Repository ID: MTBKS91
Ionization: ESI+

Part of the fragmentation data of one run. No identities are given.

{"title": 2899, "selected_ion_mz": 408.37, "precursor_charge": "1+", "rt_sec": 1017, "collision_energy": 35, "mz": [195.18, 391.03], "intensity": [698, 10000]}

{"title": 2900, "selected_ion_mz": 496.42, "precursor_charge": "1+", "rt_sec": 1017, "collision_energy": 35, "mz": [283.20, 479.08], "intensity": [8086, 10000]}

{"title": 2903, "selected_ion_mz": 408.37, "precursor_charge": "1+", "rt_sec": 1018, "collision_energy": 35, "mz": [163.15, 195.16, 391.06], "intensity": [438, 747, 10000]}

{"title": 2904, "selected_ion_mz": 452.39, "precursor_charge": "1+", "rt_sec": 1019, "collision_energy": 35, "mz": [239.21, 435.02], "intensity": [3101, 10000]}

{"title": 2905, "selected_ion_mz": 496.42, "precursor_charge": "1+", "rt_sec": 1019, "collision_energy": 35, "mz": [283.16, 478.50, 479.13], "intensity": [8740, 1248, 10000]}

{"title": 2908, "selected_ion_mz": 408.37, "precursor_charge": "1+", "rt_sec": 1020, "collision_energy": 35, "mz": [163.16, 195.10, 391.05], "intensity": [504, 782, 10000]}

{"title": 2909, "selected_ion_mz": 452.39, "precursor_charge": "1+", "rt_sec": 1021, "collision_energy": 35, "mz": [239.12, 435.00], "intensity": [3003, 10000]}

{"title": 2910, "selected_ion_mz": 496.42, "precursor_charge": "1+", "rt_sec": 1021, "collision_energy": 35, "mz": [283.17, 479.05], "intensity": [8726, 10000]}

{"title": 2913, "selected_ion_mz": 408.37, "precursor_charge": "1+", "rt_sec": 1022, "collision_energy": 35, "mz": [163.03, 195.19, 391.03], "intensity": [525, 762, 10000]}

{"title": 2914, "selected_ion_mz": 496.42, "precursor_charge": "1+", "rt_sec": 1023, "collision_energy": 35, "mz": [283.21, 479.06], "intensity": [8384, 10000]}

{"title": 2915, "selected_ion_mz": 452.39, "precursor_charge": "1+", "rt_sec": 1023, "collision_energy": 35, "mz": [239.13, 435.03], "intensity": [3213, 10000]}

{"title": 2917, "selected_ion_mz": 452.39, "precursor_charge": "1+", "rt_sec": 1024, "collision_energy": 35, "mz": [239.16, 434.37, 435.06], "intensity": [3552, 830, 10000]}

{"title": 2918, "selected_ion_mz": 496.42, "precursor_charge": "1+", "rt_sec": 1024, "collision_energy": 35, "mz": [283.17, 479.08], "intensity": [9175, 10000]}

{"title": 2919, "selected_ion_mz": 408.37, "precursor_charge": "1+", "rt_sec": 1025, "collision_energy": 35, "mz": [195.12, 239.15, 240.27, 391.00], "intensity": [806, 510, 466, 10000]}

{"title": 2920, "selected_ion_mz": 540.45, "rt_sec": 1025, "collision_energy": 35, "mz": [327.30, 523.06], "intensity": [10000, 4932]}

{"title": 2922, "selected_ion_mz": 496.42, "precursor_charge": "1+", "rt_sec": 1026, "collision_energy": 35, "mz": [283.15, 479.03], "intensity": [8213, 10000]}

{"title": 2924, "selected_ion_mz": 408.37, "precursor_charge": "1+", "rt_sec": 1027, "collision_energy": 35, "mz": [163.14, 195.16, 239.19, 240.26, 390.49, 391.11], "intensity": [486, 1055, 595, 416, 1335, 10000]}

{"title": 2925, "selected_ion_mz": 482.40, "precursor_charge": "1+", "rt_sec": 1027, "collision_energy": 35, "mz": [283.10, 465.05], "intensity": [7539, 10000]}

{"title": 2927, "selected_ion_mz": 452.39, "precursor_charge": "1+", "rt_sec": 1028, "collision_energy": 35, "mz": [239.19, 253.17, 435.02], "intensity": [3384, 416, 10000]}

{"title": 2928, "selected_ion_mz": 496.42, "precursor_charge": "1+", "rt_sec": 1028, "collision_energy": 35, "mz": [283.16, 479.02], "intensity": [8716, 10000]}

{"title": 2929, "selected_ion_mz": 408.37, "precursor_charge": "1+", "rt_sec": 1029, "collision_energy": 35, "mz": [195.07, 239.18, 240.21, 377.14, 390.48, 391.19], "intensity": [1209, 606, 631, 439, 1273, 10000]}

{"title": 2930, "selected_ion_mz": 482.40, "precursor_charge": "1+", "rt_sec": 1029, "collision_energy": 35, "mz": [283.18, 465.01], "intensity": [8130, 10000]}

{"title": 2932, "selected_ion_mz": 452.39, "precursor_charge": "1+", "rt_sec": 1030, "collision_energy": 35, "mz": [239.09, 435.01], "intensity": [2974, 10000]}

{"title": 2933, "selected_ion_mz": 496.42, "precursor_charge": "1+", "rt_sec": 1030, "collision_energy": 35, "mz": [283.17, 479.03], "intensity": [8442, 10000]}

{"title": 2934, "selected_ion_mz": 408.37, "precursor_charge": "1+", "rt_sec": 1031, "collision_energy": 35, "mz": [195.12, 239.11, 240.20, 377.18, 390.39, 391.15], "intensity": [1428, 608, 560, 475, 1426, 10000]}

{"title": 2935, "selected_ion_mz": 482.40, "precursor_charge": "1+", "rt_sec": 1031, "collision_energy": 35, "mz": [283.18, 465.05], "intensity": [7734, 10000]}

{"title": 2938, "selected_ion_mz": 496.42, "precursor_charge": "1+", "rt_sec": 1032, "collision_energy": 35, "mz": [283.13, 479.05], "intensity": [9028, 10000]}

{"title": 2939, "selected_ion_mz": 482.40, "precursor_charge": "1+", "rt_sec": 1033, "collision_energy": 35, "mz": [283.20, 465.02], "intensity": [7905, 10000]}

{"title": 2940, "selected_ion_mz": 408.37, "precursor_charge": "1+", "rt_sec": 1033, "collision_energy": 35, "mz": [195.22, 209.13, 239.19, 240.19, 377.09, 390.46, 391.11], "intensity": [1300, 865, 605, 589, 501, 1460, 10000]}

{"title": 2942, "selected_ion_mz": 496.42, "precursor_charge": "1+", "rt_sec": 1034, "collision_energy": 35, "mz": [283.20, 479.02], "intensity": [8442, 10000]}

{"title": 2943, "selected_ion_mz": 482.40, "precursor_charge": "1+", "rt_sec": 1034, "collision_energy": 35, "mz": [283.24, 464.40, 465.07], "intensity": [9116, 975, 10000]}

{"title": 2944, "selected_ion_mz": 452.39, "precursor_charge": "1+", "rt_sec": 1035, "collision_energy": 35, "mz": [239.16, 435.00], "intensity": [3215, 10000]}

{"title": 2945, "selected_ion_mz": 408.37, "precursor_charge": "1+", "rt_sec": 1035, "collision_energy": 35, "mz": [195.19, 209.21, 239.10, 240.10, 376.99, 390.47, 391.09], "intensity": [1146, 882, 606, 468, 666, 1479, 10000]}

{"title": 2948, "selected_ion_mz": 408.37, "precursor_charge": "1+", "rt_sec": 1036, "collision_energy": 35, "mz": [195.11, 209.21, 239.15, 240.22, 377.14, 391.00], "intensity": [1182, 1043, 733, 628, 513, 10000]}

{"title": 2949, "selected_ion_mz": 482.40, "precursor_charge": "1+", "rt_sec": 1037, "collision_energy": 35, "mz": [283.22, 465.03], "intensity": [7466, 10000]}

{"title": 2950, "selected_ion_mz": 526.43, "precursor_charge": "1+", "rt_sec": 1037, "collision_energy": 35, "mz": [327.21, 509.03], "intensity": [10000, 5615]}

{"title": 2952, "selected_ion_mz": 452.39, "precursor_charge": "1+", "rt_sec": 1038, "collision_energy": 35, "mz": [239.16, 434.99], "intensity": [3350, 10000]}

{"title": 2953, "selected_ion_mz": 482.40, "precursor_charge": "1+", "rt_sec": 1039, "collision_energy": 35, "mz": [283.21, 465.03], "intensity": [7905, 10000]}

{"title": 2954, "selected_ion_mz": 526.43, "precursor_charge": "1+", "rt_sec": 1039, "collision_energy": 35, "mz": [327.14, 508.43, 509.06], "intensity": [10000, 544, 4861]}

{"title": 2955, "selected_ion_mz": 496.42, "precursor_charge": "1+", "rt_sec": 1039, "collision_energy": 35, "mz": [283.16, 478.47, 479.10], "intensity": [9258, 913, 10000]}

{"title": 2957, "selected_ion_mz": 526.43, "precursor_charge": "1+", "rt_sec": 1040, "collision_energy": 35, "mz": [327.23, 509.06], "intensity": [10000, 5679]}

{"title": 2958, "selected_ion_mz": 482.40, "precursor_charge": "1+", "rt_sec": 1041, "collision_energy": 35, "mz": [283.25, 464.38, 465.04], "intensity": [8057, 840, 10000]}

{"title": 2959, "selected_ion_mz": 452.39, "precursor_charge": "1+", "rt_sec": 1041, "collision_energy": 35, "mz": [239.18, 435.00], "intensity": [3147, 10000]}

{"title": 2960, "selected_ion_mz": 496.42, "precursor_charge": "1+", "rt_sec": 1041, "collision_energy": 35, "mz": [283.11, 478.47, 479.09], "intensity": [9404, 1096, 10000]}

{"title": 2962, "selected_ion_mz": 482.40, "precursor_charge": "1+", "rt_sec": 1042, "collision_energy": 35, "mz": [283.20, 464.99], "intensity": [7271, 10000]}

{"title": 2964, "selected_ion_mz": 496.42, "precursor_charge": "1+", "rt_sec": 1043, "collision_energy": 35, "mz": [283.19, 479.04], "intensity": [8418, 10000]}

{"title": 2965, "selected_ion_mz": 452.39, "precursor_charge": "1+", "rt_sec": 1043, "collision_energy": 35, "mz": [239.18, 435.03], "intensity": [3455, 10000]}

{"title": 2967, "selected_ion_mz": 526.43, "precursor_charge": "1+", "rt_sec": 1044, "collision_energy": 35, "mz": [327.13, 509.08], "intensity": [10000, 4507]}

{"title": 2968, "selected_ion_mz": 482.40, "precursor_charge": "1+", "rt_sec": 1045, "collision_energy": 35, "mz": [283.15, 465.04], "intensity": [7939, 10000]}

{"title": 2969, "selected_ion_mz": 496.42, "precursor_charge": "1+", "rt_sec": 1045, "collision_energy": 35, "mz": [283.16, 479.02], "intensity": [8633, 10000]}

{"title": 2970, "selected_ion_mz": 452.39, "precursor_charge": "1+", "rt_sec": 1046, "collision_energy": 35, "mz": [239.24, 435.05], "intensity": [3010, 10000]}

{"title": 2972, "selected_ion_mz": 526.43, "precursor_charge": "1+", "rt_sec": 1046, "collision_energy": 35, "mz": [327.18, 509.03], "intensity": [10000, 5029]}

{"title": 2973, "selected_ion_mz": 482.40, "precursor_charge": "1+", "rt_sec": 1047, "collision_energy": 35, "mz": [283.16, 465.04], "intensity": [7192, 10000]}

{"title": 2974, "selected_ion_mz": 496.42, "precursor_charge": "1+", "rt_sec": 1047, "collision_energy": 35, "mz": [283.19, 479.03], "intensity": [8779, 10000]}

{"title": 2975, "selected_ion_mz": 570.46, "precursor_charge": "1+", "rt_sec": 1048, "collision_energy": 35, "mz": [371.17, 553.23], "intensity": [10000, 2542]}

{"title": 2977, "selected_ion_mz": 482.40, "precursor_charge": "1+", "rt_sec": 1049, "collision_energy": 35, "mz": [283.23, 464.97], "intensity": [7715, 10000]}

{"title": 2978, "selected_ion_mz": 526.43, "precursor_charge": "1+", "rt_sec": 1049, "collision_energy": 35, "mz": [327.17, 509.05], "intensity": [10000, 5830]}

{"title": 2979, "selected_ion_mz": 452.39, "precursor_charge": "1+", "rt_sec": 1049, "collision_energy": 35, "mz": [239.11, 283.23, 435.03], "intensity": [3269, 414, 10000]}

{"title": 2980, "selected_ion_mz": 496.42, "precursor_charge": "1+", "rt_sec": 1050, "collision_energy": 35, "mz": [283.21, 479.05], "intensity": [9077, 10000]}

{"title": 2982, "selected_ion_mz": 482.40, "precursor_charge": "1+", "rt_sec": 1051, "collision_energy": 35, "mz": [283.20, 465.00], "intensity": [8149, 10000]}

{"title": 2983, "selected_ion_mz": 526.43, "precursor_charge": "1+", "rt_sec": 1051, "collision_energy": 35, "mz": [327.22, 509.03], "intensity": [10000, 5620]}

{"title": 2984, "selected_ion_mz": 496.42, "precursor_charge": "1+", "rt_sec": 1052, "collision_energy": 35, "mz": [283.15, 479.05], "intensity": [8896, 10000]}

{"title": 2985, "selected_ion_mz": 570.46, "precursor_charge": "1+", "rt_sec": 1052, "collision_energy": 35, "mz": [371.16, 552.99], "intensity": [10000, 3066]}

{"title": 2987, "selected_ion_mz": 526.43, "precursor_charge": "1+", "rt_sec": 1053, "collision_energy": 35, "mz": [327.17, 508.49, 509.10], "intensity": [10000, 605, 4600]}

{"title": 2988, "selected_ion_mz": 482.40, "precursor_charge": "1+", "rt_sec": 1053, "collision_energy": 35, "mz": [283.19, 464.47, 465.10], "intensity": [9243, 1215, 10000]}

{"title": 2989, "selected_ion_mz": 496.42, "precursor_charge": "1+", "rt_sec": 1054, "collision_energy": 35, "mz": [283.14, 479.06], "intensity": [8467, 10000]}

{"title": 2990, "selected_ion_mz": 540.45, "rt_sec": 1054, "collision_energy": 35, "mz": [327.20, 522.49, 523.19], "intensity": [10000, 490, 4744]}

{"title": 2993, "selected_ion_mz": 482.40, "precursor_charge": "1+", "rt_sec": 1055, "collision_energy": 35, "mz": [283.19, 465.02], "intensity": [8091, 10000]}

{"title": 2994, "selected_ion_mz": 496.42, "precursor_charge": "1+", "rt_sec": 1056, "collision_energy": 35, "mz": [283.18, 479.02], "intensity": [8618, 10000]}

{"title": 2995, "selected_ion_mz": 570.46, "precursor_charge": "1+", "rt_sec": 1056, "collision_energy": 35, "mz": [371.22, 541.61, 553.08], "intensity": [10000, 405, 2534]}

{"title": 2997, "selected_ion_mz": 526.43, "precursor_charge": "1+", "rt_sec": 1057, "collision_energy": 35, "mz": [327.14, 508.48, 509.10], "intensity": [10000, 618, 4702]}

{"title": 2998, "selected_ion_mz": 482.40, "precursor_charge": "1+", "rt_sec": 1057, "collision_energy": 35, "mz": [283.18, 465.06], "intensity": [8447, 10000]}

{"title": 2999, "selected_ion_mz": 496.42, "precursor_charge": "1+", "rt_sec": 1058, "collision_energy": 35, "mz": [283.16, 478.46, 479.16], "intensity": [9302, 1636, 10000]}

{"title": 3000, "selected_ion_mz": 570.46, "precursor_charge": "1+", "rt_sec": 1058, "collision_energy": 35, "mz": [371.25, 541.55, 553.03], "intensity": [10000, 407, 3066]}

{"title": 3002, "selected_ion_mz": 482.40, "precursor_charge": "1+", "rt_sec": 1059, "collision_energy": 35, "mz": [283.19, 465.04], "intensity": [7661, 10000]}

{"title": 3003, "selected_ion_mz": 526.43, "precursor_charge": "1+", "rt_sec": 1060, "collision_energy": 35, "mz": [327.23, 509.06], "intensity": [10000, 5156]}

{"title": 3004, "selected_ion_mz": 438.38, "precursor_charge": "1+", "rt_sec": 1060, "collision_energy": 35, "mz": [239.10, 421.00], "intensity": [2698, 10000]}

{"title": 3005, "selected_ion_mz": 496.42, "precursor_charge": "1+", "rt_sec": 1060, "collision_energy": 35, "mz": [283.23, 479.01], "intensity": [9204, 10000]}

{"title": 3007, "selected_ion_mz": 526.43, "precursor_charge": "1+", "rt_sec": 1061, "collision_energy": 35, "mz": [327.13, 509.02], "intensity": [10000, 5063]}

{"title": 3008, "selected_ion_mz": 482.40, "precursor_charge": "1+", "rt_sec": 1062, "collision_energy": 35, "mz": [283.19, 465.03], "intensity": [7451, 10000]}

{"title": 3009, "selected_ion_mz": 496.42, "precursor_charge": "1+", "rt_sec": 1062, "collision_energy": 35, "mz": [283.15, 479.02], "intensity": [8486, 10000]}

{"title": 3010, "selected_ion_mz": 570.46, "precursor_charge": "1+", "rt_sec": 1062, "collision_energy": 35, "mz": [371.14, 553.04], "intensity": [10000, 2930]}

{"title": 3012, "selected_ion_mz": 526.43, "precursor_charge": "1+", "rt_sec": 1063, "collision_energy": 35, "mz": [327.16, 509.04], "intensity": [10000, 5327]}

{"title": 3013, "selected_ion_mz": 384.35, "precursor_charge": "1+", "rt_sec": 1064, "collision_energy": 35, "mz": [338.29], "intensity": [10000]}

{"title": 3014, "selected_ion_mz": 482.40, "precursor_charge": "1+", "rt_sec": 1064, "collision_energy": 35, "mz": [283.21, 465.06], "intensity": [8218, 10000]}

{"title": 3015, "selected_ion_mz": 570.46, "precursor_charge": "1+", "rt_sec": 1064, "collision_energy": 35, "mz": [371.23, 553.05], "intensity": [10000, 3230]}

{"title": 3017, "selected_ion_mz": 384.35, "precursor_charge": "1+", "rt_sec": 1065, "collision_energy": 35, "mz": [338.33], "intensity": [10000]}

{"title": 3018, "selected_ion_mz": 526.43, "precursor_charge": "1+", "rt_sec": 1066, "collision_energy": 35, "mz": [327.18, 509.04], "intensity": [10000, 5093]}

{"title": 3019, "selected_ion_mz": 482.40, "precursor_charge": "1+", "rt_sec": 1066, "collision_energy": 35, "mz": [283.15, 465.00], "intensity": [7871, 10000]}

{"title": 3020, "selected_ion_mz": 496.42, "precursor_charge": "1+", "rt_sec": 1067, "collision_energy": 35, "mz": [283.23, 478.50, 479.19], "intensity": [10000, 1274, 9604]}

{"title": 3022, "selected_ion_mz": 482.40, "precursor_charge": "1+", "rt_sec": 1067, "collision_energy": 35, "mz": [283.15, 464.94], "intensity": [7856, 10000]}

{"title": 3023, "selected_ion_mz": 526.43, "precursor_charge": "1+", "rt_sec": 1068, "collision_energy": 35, "mz": [327.20, 509.05], "intensity": [10000, 5151]}

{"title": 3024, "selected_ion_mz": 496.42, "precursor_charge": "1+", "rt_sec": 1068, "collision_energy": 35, "mz": [283.26, 478.54, 479.15], "intensity": [10000, 1964, 9365]}

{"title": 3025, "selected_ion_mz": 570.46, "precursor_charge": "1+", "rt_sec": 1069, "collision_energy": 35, "mz": [371.25, 553.14], "intensity": [10000, 3333]}

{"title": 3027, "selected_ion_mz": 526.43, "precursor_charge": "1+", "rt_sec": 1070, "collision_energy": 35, "mz": [327.21, 509.08], "intensity": [10000, 5146]}

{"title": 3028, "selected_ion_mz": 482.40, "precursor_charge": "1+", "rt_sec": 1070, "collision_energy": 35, "mz": [283.16, 465.00], "intensity": [7598, 10000]}

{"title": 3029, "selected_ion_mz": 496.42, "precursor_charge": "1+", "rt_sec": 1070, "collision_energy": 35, "mz": [283.14, 478.44, 479.05], "intensity": [9248, 851, 10000]}

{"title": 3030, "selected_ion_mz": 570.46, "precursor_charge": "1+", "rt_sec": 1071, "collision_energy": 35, "mz": [371.19, 553.02], "intensity": [10000, 2581]}

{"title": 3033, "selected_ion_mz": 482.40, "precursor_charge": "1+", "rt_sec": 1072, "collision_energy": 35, "mz": [283.18, 464.43, 465.14], "intensity": [8799, 1158, 10000]}

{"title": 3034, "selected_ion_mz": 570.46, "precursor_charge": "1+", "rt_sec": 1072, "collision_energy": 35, "mz": [371.15, 541.61, 552.57, 553.19], "intensity": [10000, 422, 508, 2177]}

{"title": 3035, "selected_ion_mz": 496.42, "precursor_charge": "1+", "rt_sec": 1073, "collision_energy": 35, "mz": [283.19, 478.64, 479.26], "intensity": [10000, 2920, 8057]}

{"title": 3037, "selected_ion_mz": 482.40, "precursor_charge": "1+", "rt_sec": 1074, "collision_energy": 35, "mz": [283.17, 464.57, 465.22], "intensity": [9722, 1604, 10000]}

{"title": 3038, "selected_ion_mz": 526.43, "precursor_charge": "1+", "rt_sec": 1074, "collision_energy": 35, "mz": [327.18, 508.99], "intensity": [10000, 5146]}

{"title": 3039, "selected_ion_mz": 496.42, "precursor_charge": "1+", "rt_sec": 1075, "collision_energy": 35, "mz": [283.18, 479.05], "intensity": [8066, 10000]}

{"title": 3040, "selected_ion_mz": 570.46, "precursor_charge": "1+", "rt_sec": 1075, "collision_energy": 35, "mz": [371.22, 553.09], "intensity": [10000, 2688]}

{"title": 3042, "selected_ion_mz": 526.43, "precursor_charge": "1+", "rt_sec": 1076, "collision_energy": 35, "mz": [327.18, 509.03], "intensity": [10000, 5415]}

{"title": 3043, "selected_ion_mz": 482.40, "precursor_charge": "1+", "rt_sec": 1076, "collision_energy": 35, "mz": [283.14, 465.00], "intensity": [7876, 10000]}

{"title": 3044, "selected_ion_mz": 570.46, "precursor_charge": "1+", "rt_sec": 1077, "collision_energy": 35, "mz": [371.19, 552.48, 553.26], "intensity": [10000, 436, 2688]}

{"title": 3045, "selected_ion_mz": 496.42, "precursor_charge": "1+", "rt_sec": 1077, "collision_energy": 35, "mz": [283.22, 478.48, 479.09], "intensity": [9775, 1425, 10000]}

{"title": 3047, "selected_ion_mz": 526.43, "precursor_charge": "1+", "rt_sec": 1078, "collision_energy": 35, "mz": [327.21, 509.06], "intensity": [10000, 5239]}

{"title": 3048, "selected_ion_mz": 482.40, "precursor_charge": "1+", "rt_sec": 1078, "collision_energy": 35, "mz": [283.14, 465.00], "intensity": [8345, 10000]}

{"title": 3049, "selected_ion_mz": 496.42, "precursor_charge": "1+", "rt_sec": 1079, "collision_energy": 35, "mz": [283.14, 479.06], "intensity": [9546, 10000]}

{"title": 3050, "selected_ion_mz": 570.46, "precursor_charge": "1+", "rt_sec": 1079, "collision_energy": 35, "mz": [371.17, 553.06], "intensity": [10000, 3081]}

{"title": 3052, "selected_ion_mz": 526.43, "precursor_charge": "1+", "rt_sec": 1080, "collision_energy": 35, "mz": [327.18, 509.07], "intensity": [10000, 5684]}

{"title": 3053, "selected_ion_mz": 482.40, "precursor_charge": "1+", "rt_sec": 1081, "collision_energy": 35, "mz": [283.20, 464.59, 465.20], "intensity": [9478, 1769, 10000]}

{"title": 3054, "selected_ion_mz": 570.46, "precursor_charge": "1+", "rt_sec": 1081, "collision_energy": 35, "mz": [371.21, 541.65, 553.21], "intensity": [10000, 428, 2583]}

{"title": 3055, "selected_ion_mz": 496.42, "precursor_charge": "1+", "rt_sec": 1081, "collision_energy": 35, "mz": [283.17, 478.43, 479.15], "intensity": [9893, 1188, 10000]}

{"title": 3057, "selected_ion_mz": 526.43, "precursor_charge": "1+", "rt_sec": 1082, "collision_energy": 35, "mz": [327.19, 509.04], "intensity": [10000, 5029]}
